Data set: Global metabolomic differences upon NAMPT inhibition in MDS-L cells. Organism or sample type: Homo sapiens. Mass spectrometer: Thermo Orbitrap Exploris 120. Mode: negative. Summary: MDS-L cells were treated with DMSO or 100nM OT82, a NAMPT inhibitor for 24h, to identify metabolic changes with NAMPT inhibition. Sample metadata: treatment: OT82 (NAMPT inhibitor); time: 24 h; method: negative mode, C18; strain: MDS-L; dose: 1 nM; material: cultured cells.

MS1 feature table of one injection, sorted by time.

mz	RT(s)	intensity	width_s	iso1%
113.024	110	1.1e5	25	-
225.113	110	9.9e4	11	-
259.082	110	6.2e4	5	-
355.213	110	6.1e4	6	-
377.076	110	5.7e4	3	-
258.106	110	4.8e4	3	-
395.148	110	4.7e4	3	-
342.001	110	4.3e4	2	-
291.109	110	4.1e4	1	-
111.009	110	3.5e4	59	-
329.161	110	4.1e5	3	17
271.119	110	3.5e5	6	-
227.129	110	2.6e5	4	14
300.043	110	2.4e5	4	20
289.129	110	1.7e5	5	-
359.135	110	1.5e5	5	-
355.029	110	1.4e5	5	-
329.124	110	1.3e5	9	-
273.171	110	1.3e5	4	-
377.182	110	1.0e5	4	-
297.171	110	9.1e4	6	-
321.111	110	8.2e4	3	-
181.087	110	8.1e4	10	-
197.082	110	7.6e4	6	-
325.148	110	7.0e4	2	-
209.082	110	6.4e4	5	-
392.156	110	6.2e4	5	-
309.093	110	6.1e4	3	-
263.060	110	5.9e4	4	-
271.082	110	5.8e4	4	-
267.087	110	4.8e4	4	-
159.030	110	4.7e4	7	-
175.080	111	3.1e5	4	-
353.032	111	2.8e5	4	-
241.108	111	2.2e5	4	-
363.166	111	2.0e5	2	-
377.022	111	1.9e5	4	-
283.110	111	1.3e5	2	-
367.032	111	1.1e5	4	-
305.124	111	9.8e4	5	-
